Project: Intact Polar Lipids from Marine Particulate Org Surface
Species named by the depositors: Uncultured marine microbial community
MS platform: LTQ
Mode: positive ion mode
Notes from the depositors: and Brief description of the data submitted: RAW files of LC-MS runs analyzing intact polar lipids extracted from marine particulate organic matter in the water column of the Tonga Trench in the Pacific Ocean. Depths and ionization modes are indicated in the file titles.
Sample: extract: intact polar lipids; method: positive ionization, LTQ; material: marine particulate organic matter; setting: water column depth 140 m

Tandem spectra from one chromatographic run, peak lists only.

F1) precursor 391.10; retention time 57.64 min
371.985	68
278.961	350
167.032	266
148.971	999
112.917	64

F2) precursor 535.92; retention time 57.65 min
519.818	24
518.840	999
517.256	28
502.931	494
488.777	52
415.034	27
341.014	21
298.728	82
296.827	24
281.004	778

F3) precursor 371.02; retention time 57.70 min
353.080	90
351.938	87
350.873	65
329.034	999
327.254	193
314.116	38
310.934	84
283.231	137
269.000	51
265.181	98
221.058	142
195.042	186
177.104	340
132.963	618

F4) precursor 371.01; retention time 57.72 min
352.993	270
330.042	31
328.960	999
314.188	25
310.930	272
294.955	111
286.929	23
268.863	76
252.889	26
237.083	25
234.924	24
203.120	25
195.016	398
116.921	34

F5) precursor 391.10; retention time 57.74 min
371.977	93
278.976	386
166.947	272
148.957	999
112.973	68

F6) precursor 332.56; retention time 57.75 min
315.042	999
314.312	380
313.129	176
297.213	77
290.963	52
289.990	114
289.125	82
286.956	81
273.012	785
272.038	336
271.171	175
257.051	57
240.290	468
194.980	164

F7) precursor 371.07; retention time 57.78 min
353.060	183
352.306	122
329.085	999
327.189	210
310.950	207
309.129	54
295.058	54
283.145	219
268.931	56
265.105	123
221.148	68
195.109	165
177.058	366
133.082	428

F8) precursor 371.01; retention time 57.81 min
354.059	24
353.024	237
352.374	28
330.024	36
328.950	999
314.118	26
311.032	276
294.950	99
286.914	24
268.910	69
252.930	27
203.063	23
194.953	388
116.969	35

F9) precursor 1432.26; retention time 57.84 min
1412.207	165
1402.196	794
1398.808	198
1372.357	771
1358.608	141
1353.306	999
1344.127	142
1333.144	607
1303.388	170
1280.327	185
1244.426	157
1146.223	160
1091.399	184
1019.195	223

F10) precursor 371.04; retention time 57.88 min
352.982	155
328.951	999
327.206	21
311.005	204
294.972	58
283.250	25
268.864	39
237.116	29
195.030	184
177.037	39
133.002	45

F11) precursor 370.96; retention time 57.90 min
352.983	242
328.955	999
324.348	35
314.222	25
310.958	274
294.966	123
286.926	27
268.835	74
252.900	26
236.986	25
194.995	388
116.961	35

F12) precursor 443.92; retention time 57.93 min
427.159	999
426.176	430
425.128	354
406.930	111
401.093	120
398.979	391
396.976	200
387.180	194
385.044	145
384.034	477
382.999	855
308.762	196
249.094	163
195.043	136
